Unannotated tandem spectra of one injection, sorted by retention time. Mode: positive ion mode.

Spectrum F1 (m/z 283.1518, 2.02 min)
| m/z | rel. int. |
|---|---|
| 79.992 | 46 |
| 82.112 | 53 |
| 89.060 | 170 |
| 95.085 | 51 |
| 99.043 | 53 |
| 114.060 | 53 |
| 133.086 | 83 |
| 138.079 | 47 |
| 164.921 | 115 |
| 164.930 | 117 |
| 174.915 | 51 |
| 189.120 | 58 |
| 198.912 | 56 |
| 199.044 | 58 |
| 228.957 | 65 |
| 283.151 | 999 |

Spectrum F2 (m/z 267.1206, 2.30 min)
| m/z | rel. int. |
|---|---|
| 51.931 | 49 |
| 59.050 | 71 |
| 84.081 | 87 |
| 109.065 | 95 |
| 135.880 | 79 |
| 175.974 | 72 |
| 182.138 | 80 |
| 216.252 | 71 |
| 226.851 | 82 |
| 267.120 | 999 |

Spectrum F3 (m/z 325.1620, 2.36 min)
| m/z | rel. int. |
|---|---|
| 58.993 | 40 |
| 70.065 | 58 |
| 91.888 | 109 |
| 120.081 | 71 |
| 131.840 | 61 |
| 141.843 | 53 |
| 177.989 | 61 |
| 181.950 | 58 |
| 199.786 | 55 |
| 271.118 | 78 |
| 284.895 | 60 |
| 307.151 | 98 |
| 319.970 | 61 |
| 325.162 | 999 |

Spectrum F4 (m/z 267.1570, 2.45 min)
| m/z | rel. int. |
|---|---|
| 70.065 | 136 |
| 86.096 | 61 |
| 95.049 | 64 |
| 109.065 | 68 |
| 121.102 | 113 |
| 123.081 | 84 |
| 124.844 | 57 |
| 137.043 | 59 |
| 167.107 | 103 |
| 173.097 | 129 |
| 187.098 | 96 |
| 202.876 | 76 |
| 222.752 | 68 |
| 249.112 | 117 |
| 267.157 | 999 |

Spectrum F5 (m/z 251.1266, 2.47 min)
| m/z | rel. int. |
|---|---|
| 58.014 | 53 |
| 66.096 | 60 |
| 84.081 | 106 |
| 108.893 | 71 |
| 112.097 | 85 |
| 119.086 | 83 |
| 121.065 | 110 |
| 125.060 | 67 |
| 145.065 | 69 |
| 173.096 | 91 |
| 177.090 | 75 |
| 189.128 | 80 |
| 190.094 | 76 |
| 205.918 | 66 |
| 209.116 | 74 |
| 219.101 | 102 |
| 233.117 | 97 |
| 246.729 | 69 |
| 251.126 | 999 |

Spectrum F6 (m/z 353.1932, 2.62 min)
| m/z | rel. int. |
|---|---|
| 53.900 | 30 |
| 70.065 | 58 |
| 70.087 | 36 |
| 72.897 | 34 |
| 75.014 | 36 |
| 84.081 | 35 |
| 89.906 | 30 |
| 91.888 | 37 |
| 99.948 | 32 |
| 121.102 | 38 |
| 177.893 | 35 |
| 234.842 | 37 |
| 259.760 | 38 |
| 308.899 | 44 |
| 353.193 | 999 |

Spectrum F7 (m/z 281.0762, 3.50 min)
| m/z | rel. int. |
|---|---|
| 59.050 | 37 |
| 63.022 | 35 |
| 75.914 | 32 |
| 82.945 | 50 |
| 90.977 | 93 |
| 97.065 | 54 |
| 107.049 | 48 |
| 109.065 | 43 |
| 113.140 | 34 |
| 121.860 | 33 |
| 123.081 | 72 |
| 147.044 | 115 |
| 161.097 | 44 |
| 213.929 | 33 |
| 216.951 | 73 |
| 245.154 | 50 |
| 248.871 | 41 |
| 263.164 | 41 |
| 281.076 | 999 |

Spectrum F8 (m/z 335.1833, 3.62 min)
| m/z | rel. int. |
|---|---|
| 70.964 | 54 |
| 80.948 | 118 |
| 84.081 | 57 |
| 89.060 | 81 |
| 90.977 | 75 |
| 95.086 | 128 |
| 101.060 | 59 |
| 107.086 | 80 |
| 109.065 | 86 |
| 124.831 | 51 |
| 158.007 | 55 |
| 164.920 | 81 |
| 164.930 | 163 |
| 181.137 | 57 |
| 248.190 | 79 |
| 256.823 | 61 |
| 335.183 | 999 |

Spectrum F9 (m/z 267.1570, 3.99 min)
| m/z | rel. int. |
|---|---|
| 70.958 | 49 |
| 71.049 | 60 |
| 78.985 | 48 |
| 81.070 | 62 |
| 85.065 | 61 |
| 95.049 | 69 |
| 95.086 | 53 |
| 99.080 | 63 |
| 107.086 | 85 |
| 123.081 | 66 |
| 160.831 | 53 |
| 209.117 | 65 |
| 234.136 | 53 |
| 250.178 | 114 |
| 251.165 | 63 |
| 267.157 | 999 |

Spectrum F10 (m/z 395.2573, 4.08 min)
| m/z | rel. int. |
|---|---|
| 50.928 | 49 |
| 61.071 | 57 |
| 75.033 | 63 |
| 75.047 | 63 |
| 81.070 | 116 |
| 91.889 | 110 |
| 111.978 | 76 |
| 121.101 | 60 |
| 126.056 | 72 |
| 211.149 | 63 |
| 214.987 | 74 |
| 281.978 | 72 |
| 292.174 | 78 |
| 337.091 | 65 |
| 350.754 | 80 |
| 395.256 | 999 |

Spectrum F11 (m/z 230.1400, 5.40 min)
| m/z | rel. int. |
|---|---|
| 53.928 | 35 |
| 109.101 | 62 |
| 126.848 | 36 |
| 129.149 | 45 |
| 148.087 | 71 |
| 149.133 | 63 |
| 166.159 | 59 |
| 189.114 | 109 |
| 195.138 | 77 |
| 212.164 | 57 |
| 230.140 | 999 |

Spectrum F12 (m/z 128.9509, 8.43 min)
| m/z | rel. int. |
|---|---|
| 72.937 | 10 |
| 77.001 | 12 |
| 77.999 | 161 |
| 84.044 | 13 |
| 86.006 | 66 |
| 87.004 | 999 |
| 88.953 | 31 |
| 96.009 | 75 |
| 111.968 | 44 |
| 112.967 | 31 |
| 113.964 | 594 |

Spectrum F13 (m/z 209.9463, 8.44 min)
| m/z | rel. int. |
|---|---|
| 64.016 | 200 |
| 80.948 | 398 |
| 84.960 | 999 |
| 85.963 | 151 |
| 86.956 | 180 |
| 86.964 | 78 |
| 88.953 | 161 |
| 102.970 | 127 |
| 105.034 | 57 |
| 117.959 | 246 |
| 118.035 | 91 |
| 119.957 | 57 |
| 125.986 | 163 |
| 126.989 | 92 |
| 127.983 | 47 |
| 128.019 | 141 |
| 143.997 | 311 |
| 145.000 | 146 |
| 146.030 | 838 |
| 147.025 | 91 |
| 147.031 | 142 |
| 147.990 | 87 |
| 149.060 | 226 |
| 150.066 | 54 |
| 151.039 | 62 |
| 153.091 | 45 |
| 164.040 | 81 |
| 192.102 | 50 |

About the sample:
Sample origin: Homo sapiens
MS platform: Q Exactive
Material: stool
Clinical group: schizophrenia
Method: positive mode, Q Exactive
Dataset: Schizophrenia and aging study
